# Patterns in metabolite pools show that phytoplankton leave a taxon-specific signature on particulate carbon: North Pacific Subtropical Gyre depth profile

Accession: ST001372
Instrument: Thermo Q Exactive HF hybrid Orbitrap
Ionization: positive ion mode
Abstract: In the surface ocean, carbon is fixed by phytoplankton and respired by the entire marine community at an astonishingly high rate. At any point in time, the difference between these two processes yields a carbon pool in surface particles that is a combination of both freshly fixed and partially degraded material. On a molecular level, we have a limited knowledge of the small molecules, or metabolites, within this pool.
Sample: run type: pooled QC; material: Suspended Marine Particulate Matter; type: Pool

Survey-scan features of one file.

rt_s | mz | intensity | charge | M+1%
1014 | 100.113 | 4.4e5 | 1 | 7
1014 | 187.126 | 3.2e5 | 1 | 8
1014 | 199.181 | 2.8e5 | 1 | 11
1014 | 94.066 | 2.5e5 | 1 | 6
1014 | 198.185 | 2.2e5 | 1 | 12
1014 | 228.232 | 1.0e5 | 1 | 15
1014 | 215.090 | 1.0e5 | - | -
1014 | 309.131 | 9.6e4 | 1 | 17
1014 | 107.071 | 8.6e4 | - | -
1014 | 216.096 | 5.3e4 | - | -
1014 | 293.157 | 5.2e4 | - | -
1014 | 144.138 | 4.4e4 | - | -
1014 | 113.060 | 4.3e4 | - | -
1014 | 158.097 | 4.1e4 | - | -
1014 | 182.027 | 3.9e4 | - | -
1014 | 209.201 | 3.8e4 | - | -
1017 | 247.167 | 6.4e4 | - | -
1017 | 216.096 | 4.6e4 | - | -
1019 | 143.082 | 4.8e4 | - | -
1019 | 131.035 | 3.5e4 | - | -
1025 | 123.092 | 7.4e4 | - | -
1028 | 216.096 | 3.5e4 | - | -
1029 | 131.035 | 3.5e4 | - | -
1035 | 225.196 | 8.6e4 | - | -
1035 | 150.128 | 4.4e4 | - | -
1035 | 131.035 | 3.8e4 | - | -
1043 | 104.107 | 7.6e4 | - | -
1043 | 131.035 | 3.4e4 | - | -
1054 | 94.546 | 5.1e4 | - | -
1057 | 131.035 | 6.4e4 | - | -
1058 | 312.677 | 4.1e4 | 2 | 35
1058 | 131.534 | 4.8e5 | - | -
1058 | 200.147 | 2.3e5 | - | -
1058 | 94.546 | 6.3e4 | - | -
1059 | 162.043 | 2.5e5 | - | -
1061 | 132.035 | 5.9e4 | - | -
1061 | 139.988 | 5.6e4 | - | -
1062 | 132.531 | 1.9e5 | - | -
1064 | 111.021 | 1.8e5 | - | -
1064 | 181.015 | 8.1e4 | - | -
